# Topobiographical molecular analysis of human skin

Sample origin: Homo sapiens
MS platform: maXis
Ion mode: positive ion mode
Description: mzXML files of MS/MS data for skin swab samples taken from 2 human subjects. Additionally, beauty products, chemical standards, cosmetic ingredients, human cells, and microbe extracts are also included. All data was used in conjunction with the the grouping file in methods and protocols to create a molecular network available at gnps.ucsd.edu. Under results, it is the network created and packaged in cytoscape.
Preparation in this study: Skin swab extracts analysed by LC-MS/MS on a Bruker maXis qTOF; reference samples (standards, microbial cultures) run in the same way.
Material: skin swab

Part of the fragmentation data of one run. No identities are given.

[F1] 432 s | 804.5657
111.115 10
133.083 21
221.136 16
265.161 15
286.276 14
299.265 11
329.301 20
397.241 12
473.026 9
596.777 10
629.751 10
787.575 100
788.576 48
788.647 14

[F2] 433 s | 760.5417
133.080 71
175.093 22
221.133 19
241.244 30
261.099 20
265.162 21
323.871 27
325.071 22
367.139 21
427.273 25
602.775 23
650.525 23
743.558 100
744.553 33

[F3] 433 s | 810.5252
134.086 68
245.187 82
283.244 71
365.138 100
429.285 62
450.289 85
458.928 65
503.801 62
591.664 71
677.498 74
752.211 76
805.695 71
806.597 100
808.621 79

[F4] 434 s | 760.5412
113.130 17
117.089 13
131.066 18
133.082 38
265.161 19
283.171 21
285.276 13
329.301 21
397.241 14
547.323 19
655.491 13
743.549 100
744.551 65
745.565 20

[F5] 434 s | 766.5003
167.049 50
215.137 40
222.142 40
272.878 46
287.257 46
311.048 38
337.103 44
339.747 40
365.138 34
449.292 44
450.302 26
706.735 44
762.578 100
763.581 60

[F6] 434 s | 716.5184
177.087 16
197.223 19
221.136 16
265.159 15
300.191 15
329.295 25
337.108 16
365.125 14
503.302 17
504.310 15
699.521 98
700.526 100
701.531 15
713.433 15

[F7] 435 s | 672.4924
133.084 22
197.223 21
221.138 32
241.247 29
285.273 22
309.193 27
329.308 25
337.101 24
353.211 21
365.132 24
459.278 33
655.494 100
656.504 85
657.499 22

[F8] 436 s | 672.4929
117.087 7
133.084 26
177.109 16
197.227 8
221.136 11
265.160 13
285.280 20
329.298 15
353.212 7
459.283 11
655.497 100
656.500 39
657.495 15
658.506 6

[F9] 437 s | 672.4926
133.081 12
160.989 12
163.080 12
177.110 25
263.141 16
283.172 14
285.273 24
365.132 14
397.261 16
398.240 14
459.272 19
655.497 100
656.497 51
657.501 20

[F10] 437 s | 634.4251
141.112 53
175.141 41
198.069 39
327.215 47
330.307 47
337.102 90
365.131 100
366.141 45
544.431 51
593.978 45
614.478 59
630.516 57
631.229 43
631.496 69

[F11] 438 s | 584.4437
133.085 24
177.111 14
221.138 8
265.165 7
285.275 17
309.192 6
329.301 15
365.127 5
371.227 21
391.335 5
523.417 6
567.445 100
568.448 34
569.446 7

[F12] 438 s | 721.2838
105.032 59
106.034 19
111.045 12
123.043 26
129.052 12
149.055 10
177.089 100
178.092 30
369.148 13
377.192 18
378.195 16
379.204 13
381.104 17
718.364 31

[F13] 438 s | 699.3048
105.031 23
106.035 3
111.042 5
123.044 6
129.053 2
177.089 100
178.093 13
337.103 2
339.108 2
377.194 59
378.197 12
505.241 5
577.299 13
578.298 5

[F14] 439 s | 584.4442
133.085 20
177.109 11
178.111 8
221.140 10
265.155 11
283.170 9
285.275 21
329.306 14
371.227 14
372.228 8
567.444 100
568.451 53
569.447 15
582.370 14

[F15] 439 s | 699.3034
105.032 25
106.033 5
111.042 5
123.042 7
177.089 100
178.093 15
337.104 5
343.154 4
377.192 87
378.195 26
379.201 5
505.240 6
577.298 11
578.301 8

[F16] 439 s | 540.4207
133.083 16
177.111 7
178.110 5
197.221 4
221.136 6
239.150 4
241.251 8
285.276 16
327.198 17
328.203 6
329.302 11
523.418 100
524.421 30
525.419 6

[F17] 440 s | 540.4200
133.085 7
177.110 6
197.228 3
221.135 6
283.171 4
285.277 16
286.277 4
327.200 11
329.303 10
435.356 4
507.490 4
523.416 100
524.422 26
525.426 6

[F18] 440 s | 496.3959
111.113 4
117.090 8
133.082 11
177.111 11
221.137 7
241.252 9
265.161 8
283.173 22
285.274 9
329.300 8
479.391 100
480.392 22
481.395 5
482.400 4

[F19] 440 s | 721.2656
105.034 55
106.036 23
137.095 22
177.090 100
178.093 26
338.114 19
341.119 19
353.064 19
365.130 22
388.971 23
397.217 20
403.303 19
465.202 20
544.338 22

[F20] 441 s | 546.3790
109.061 37
280.890 42
304.960 40
321.860 37
337.102 100
337.161 38
338.107 40
365.138 40
376.740 46
401.217 46
416.099 37
450.184 44
481.692 37
489.895 46

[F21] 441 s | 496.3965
133.085 13
177.090 7
177.110 18
221.136 5
241.251 6
265.162 4
283.172 25
284.180 9
285.278 9
329.300 8
330.306 5
479.392 100
480.396 43
481.399 12

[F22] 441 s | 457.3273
149.057 35
149.983 37
155.182 42
175.011 100
205.146 33
259.124 40
309.280 46
377.911 35
394.342 40
412.171 37
416.051 37
420.328 47
423.329 40
437.363 47

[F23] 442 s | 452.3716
133.084 21
175.015 5
177.112 6
178.111 5
195.124 6
207.081 5
239.146 42
240.160 5
241.251 6
285.279 13
329.302 9
435.365 100
436.368 17
437.368 7

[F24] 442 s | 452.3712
133.085 20
141.113 4
177.112 6
178.116 5
197.224 4
221.137 8
239.147 43
240.149 14
285.277 8
329.299 6
365.126 6
435.367 100
436.368 37
437.373 5

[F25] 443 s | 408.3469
133.084 29
135.097 8
151.098 7
177.111 17
179.118 7
195.119 59
197.220 10
233.029 9
251.047 8
285.273 9
366.133 12
391.340 100
392.341 40
393.347 9

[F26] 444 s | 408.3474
133.083 23
169.059 6
177.109 18
195.120 94
196.122 6
251.044 12
269.055 6
285.281 6
348.312 6
366.823 6
367.227 6
391.181 6
391.340 100
392.343 13

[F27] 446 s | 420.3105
154.974 5
171.079 5
171.136 100
172.139 20
191.179 5
337.103 9
338.103 6
355.770 5
365.138 10
379.079 5
392.464 5
401.212 8
411.259 6

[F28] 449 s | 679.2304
164.076 3
225.112 3
291.879 3
335.218 4
337.103 65
338.106 14
339.107 4
365.135 100
365.218 4
366.137 33
367.138 13
416.055 3
457.343 3
490.873 3

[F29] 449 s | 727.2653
233.065 7
251.049 8
281.157 8
337.103 100
338.104 25
339.115 12
415.191 7
520.362 8
553.262 7
574.816 7
589.393 7
646.875 8
649.157 7
655.566 7

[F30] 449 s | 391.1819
120.967 5
149.022 12
153.067 11
191.149 5
195.118 10
216.024 6
235.039 6
251.045 100
252.049 16
253.052 5
285.891 5
359.217 5
377.319 4
391.185 5

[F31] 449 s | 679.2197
157.108 3
203.097 3
205.151 3
243.096 5
337.101 79
338.106 15
338.173 3
339.107 7
365.134 100
366.135 26
367.139 8
457.355 4
505.762 3
617.953 3

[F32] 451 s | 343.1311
105.031 40
106.033 8
123.042 3
149.055 4
163.074 100
164.079 15
165.082 3
165.124 3
225.127 5
232.874 3
260.076 5
283.194 4
307.008 3
317.835 3

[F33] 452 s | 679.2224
211.088 2
280.338 2
337.103 42
338.106 10
352.847 2
365.040 2
365.132 100
366.136 23
367.137 3

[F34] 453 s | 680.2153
337.104 44
338.106 14
339.106 4
365.134 100
366.137 28
367.136 3

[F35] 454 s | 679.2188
337.102 61
338.106 9
365.133 100
366.136 18
367.143 7

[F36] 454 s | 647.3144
149.057 6
214.161 9
229.136 7
272.215 7
280.307 7
337.103 100
338.106 10
365.125 7
479.343 7
509.395 7
528.381 11
562.828 7
609.442 7
645.424 8

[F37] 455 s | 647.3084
197.065 4
220.864 5
234.942 4
265.101 4
337.103 100
338.106 5
365.134 4
366.130 4
393.201 4
527.394 11
528.394 5
529.414 4
568.441 4
609.108 4

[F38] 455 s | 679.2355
116.112 3
279.160 2
337.103 59
338.106 12
339.105 7
365.051 2
365.133 100
365.254 2
366.136 30
367.135 8
419.423 2
421.098 3
675.508 4
677.435 2

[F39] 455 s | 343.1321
105.032 34
127.001 6
158.083 6
163.073 100
164.078 12
170.990 6
186.920 6
227.166 6
299.296 5
301.128 7
313.180 5
327.081 5

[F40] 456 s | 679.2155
337.102 61
338.105 9
365.133 100
366.136 23
367.136 2

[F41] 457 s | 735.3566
155.058 44
207.115 56
215.125 60
233.032 44
239.082 42
313.159 38
337.097 54
421.233 42
590.068 40
615.436 100
633.460 65
634.458 56
635.462 58
688.095 42

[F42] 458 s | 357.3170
95.087 6
105.032 59
107.083 7
113.079 8
131.085 6
163.074 100
163.153 7
182.196 7
303.295 9
321.310 12
323.302 7
340.308 8
355.162 8
355.280 19

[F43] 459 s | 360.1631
105.031 22
106.035 5
107.033 2
117.005 3
139.112 3
163.073 100
164.076 14
179.001 2
203.069 2
257.041 2
341.170 3
341.265 3
343.158 3

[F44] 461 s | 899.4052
105.033 14
111.042 8
123.043 10
129.051 5
177.089 100
178.091 5
365.138 4
377.196 59
378.198 11
577.299 49
578.301 11
705.349 8
723.341 4
777.406 9

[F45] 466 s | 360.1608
105.032 44
106.035 3
121.066 4
149.057 3
163.074 100
164.077 14
165.081 7
169.064 3
221.115 3
251.043 3
288.856 3

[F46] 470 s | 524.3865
192.943 34
224.117 32
264.128 53
318.200 37
324.071 34
327.203 29
330.300 35
425.110 34
460.932 31
479.398 49
512.833 38
521.214 79
521.331 60
522.213 100

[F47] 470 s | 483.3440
133.088 20
141.113 60
142.110 20
143.101 21
189.109 22
206.103 22
227.123 21
239.149 51
249.116 21
337.094 21
435.371 100
436.367 42
480.388 35
481.395 36

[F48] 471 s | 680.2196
337.103 57
338.105 13
339.109 3
365.133 100
366.136 25
367.142 5
523.360 3

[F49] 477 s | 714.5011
171.128 48
177.088 67
245.137 40
338.107 65
365.131 100
366.131 44
367.143 60
377.193 62
402.273 40
459.278 40
505.230 38
531.290 38
577.291 40
607.416 38

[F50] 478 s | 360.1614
101.112 3
105.032 45
106.034 3
129.992 3
141.107 3
163.074 100
164.076 21
165.079 3
178.087 3
331.226 3
343.149 3

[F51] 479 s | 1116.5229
105.034 40
123.041 34
177.089 79
178.094 29
183.098 31
201.109 62
377.193 100
379.192 30
545.235 27
577.308 35
599.279 32
746.340 27
799.383 67
999.484 27

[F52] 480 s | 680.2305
117.093 2
118.085 2
177.091 2
250.907 2
253.066 2
337.103 59
338.108 13
339.107 4
364.679 2
364.982 2
365.134 100
366.136 34
367.141 4
368.130 3

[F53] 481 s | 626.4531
133.082 55
185.052 65
211.163 65
223.062 65
293.150 55
311.157 78
311.859 62
336.865 60
371.219 100
399.220 93
581.450 80
582.460 75
609.464 72
613.296 60

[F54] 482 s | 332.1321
105.033 32
106.038 10
112.035 8
148.916 7
149.057 100
150.062 18
240.863 6
263.069 6
329.242 6

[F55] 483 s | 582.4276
99.043 60
155.103 60
177.104 83
205.106 66
233.175 69
327.195 100
328.200 60
360.922 74
365.139 60
405.345 66
407.052 57
421.229 60
561.438 69
575.383 60

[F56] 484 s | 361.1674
83.934 3
105.032 40
106.036 6
111.044 4
162.993 3
163.073 100
164.077 14
165.077 2
183.140 3

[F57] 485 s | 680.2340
337.102 61
338.105 14
339.104 3
365.133 100
366.137 27
367.138 4
635.988 2

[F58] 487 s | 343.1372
105.031 41
107.967 4
111.084 4
119.083 4
133.086 6
163.073 100
163.122 4
164.078 17
165.078 4
199.086 5
285.276 4
310.172 4
311.175 4
327.265 4

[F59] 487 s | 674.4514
97.102 8
117.050 7
141.067 9
163.074 8
227.125 20
239.234 9
337.103 33
343.155 9
346.194 9
365.133 100
369.352 7
383.202 16
401.220 18
639.440 16

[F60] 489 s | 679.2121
120.159 2
337.103 56
338.106 16
346.057 2
365.134 100
366.135 33
367.138 10
368.143 2
375.195 2
677.550 2

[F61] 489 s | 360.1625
105.032 35
106.035 3
129.058 3
163.074 100
163.115 3
164.077 19
182.054 3
207.138 2
269.241 3
284.843 2
341.233 4
343.153 3

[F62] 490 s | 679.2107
135.110 2
175.128 2
184.895 2
207.135 4
210.101 2
219.858 2
219.987 2
337.102 61
338.103 9
339.109 3
365.133 100
366.136 29
367.137 4
466.773 2

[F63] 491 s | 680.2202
105.070 2
337.103 47
337.175 3
338.104 12
339.109 2
365.134 100
365.199 3
366.135 25
367.137 5
601.443 2
663.441 2

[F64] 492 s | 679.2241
337.101 51
338.103 7
365.133 100
366.137 21
367.135 5

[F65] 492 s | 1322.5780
177.086 80
284.162 76
377.199 80
433.778 84
599.292 80
710.407 76
749.759 80
799.378 76
907.557 88
944.644 88
999.474 80
1129.014 92
1318.663 100
1318.898 100

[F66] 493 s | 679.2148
337.103 52
338.107 11
365.134 100
366.137 25
367.141 4

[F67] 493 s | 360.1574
105.031 24
106.035 2
152.102 2
163.074 100
164.077 13
165.080 3
166.076 2
221.106 2

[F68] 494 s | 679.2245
337.102 64
338.103 12
339.114 3
365.133 100
366.137 33
367.138 7
677.466 2

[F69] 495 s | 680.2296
165.083 2
337.102 52
338.103 13
365.132 100
366.136 27
367.140 3
426.755 2

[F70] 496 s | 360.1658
105.032 31
106.034 4
162.830 3
162.901 3
163.073 100
164.078 12
319.805 3
357.279 2

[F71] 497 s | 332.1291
105.031 27
106.036 8
107.964 4
115.960 6
149.008 6
149.058 100
150.062 31
167.146 7
280.197 6
295.186 6
313.279 5

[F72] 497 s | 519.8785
106.038 57
117.091 48
177.090 80
178.091 89
232.128 59
339.102 61
345.133 91
366.130 70
399.184 50
415.325 61
437.872 54
447.294 52
452.984 48
511.384 100

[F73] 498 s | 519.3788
105.033 27
115.118 27
177.087 100
186.885 35
253.053 36
385.808 35
414.822 36
510.886 84
511.387 55
513.383 53
514.372 73
516.839 30
517.173 30
517.258 29

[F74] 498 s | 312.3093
93.898 14
105.032 30
107.967 12
111.038 13
141.978 12
149.057 100
156.115 12
165.129 12
205.188 12
231.847 15
236.930 15
266.128 12
297.198 13
310.127 20

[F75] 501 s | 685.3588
107.965 43
299.234 43
304.984 43
313.273 41
337.106 50
338.105 50
339.106 97
341.270 40
345.131 43
365.126 100
366.136 100
367.134 45
401.245 40
411.376 40

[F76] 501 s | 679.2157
105.030 3
111.045 2
123.044 2
177.090 6
260.165 2
337.102 50
338.103 13
341.264 4
361.356 2
365.134 100
366.136 23
367.145 7
368.146 3
377.198 3

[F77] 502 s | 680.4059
177.091 4
337.102 49
338.104 16
341.265 2
342.278 2
365.133 100
365.180 4
366.137 21
367.144 6
377.190 5

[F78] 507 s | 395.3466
91.054 56
105.069 52
133.098 67
153.165 34
159.116 46
161.128 91
173.128 46
177.086 50
195.118 44
201.157 45
255.212 87
273.177 44
337.106 37
377.325 100

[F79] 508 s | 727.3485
151.147 6
337.007 7
337.103 100
338.107 21
339.111 8
353.067 5
365.133 16
383.181 6
389.861 7
390.258 7
540.420 6
563.366 5
568.465 5
725.498 6

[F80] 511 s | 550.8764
173.153 100
214.155 26
226.954 30
272.196 29
371.123 32
539.909 53
539.949 27
540.410 49
540.914 43
542.381 50
542.885 39
546.511 28
548.423 28
548.925 59

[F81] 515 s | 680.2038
337.102 51
338.107 10
339.109 3
365.133 100
366.136 26
367.140 4

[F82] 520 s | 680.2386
145.115 3
233.175 2
243.121 2
310.036 3
337.103 55
338.107 10
364.072 2
365.134 100
366.137 27
367.138 4
376.814 2
377.199 2
677.427 3
677.469 3

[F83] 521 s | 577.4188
115.112 36
215.143 35
233.178 44
260.926 33
269.713 46
337.104 90
338.102 46
365.133 70
557.408 36
559.391 36
568.938 91
569.436 100
569.932 63
571.404 78

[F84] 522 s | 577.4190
173.149 40
231.196 28
261.104 35
272.192 18
337.100 37
338.101 25
347.281 28
365.131 56
366.138 36
568.928 100
569.432 65
569.938 34
570.446 20
571.413 23

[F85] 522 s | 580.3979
115.113 26
173.154 26
233.174 25
298.732 26
442.865 28
522.214 24
568.933 66
569.434 25
569.933 49
571.411 55
571.914 32
577.443 87
577.948 100
578.441 59

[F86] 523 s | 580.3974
173.152 44
231.194 33
337.098 21
365.126 19
501.399 17
568.930 28
569.425 28
569.925 19
570.452 22
571.405 26
571.910 35
577.451 49
577.944 100
578.450 96

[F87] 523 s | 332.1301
105.032 45
106.037 12
149.058 100
150.062 19
151.061 6
246.112 7
267.164 6
279.187 7

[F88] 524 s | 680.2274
337.102 50
338.105 14
363.700 2
365.133 100
366.138 23
367.147 5

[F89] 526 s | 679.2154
337.103 48
338.103 9
339.106 3
339.318 2
365.134 100
366.138 26
367.137 3

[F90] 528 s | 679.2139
337.103 54
338.104 12
365.133 100
366.137 25
367.140 3

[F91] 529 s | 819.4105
116.086 8
173.142 8
233.171 8
267.870 8
268.179 10
365.070 9
365.135 100
366.134 24
449.210 8
454.751 9
702.317 9
815.579 8
817.404 24
817.845 9
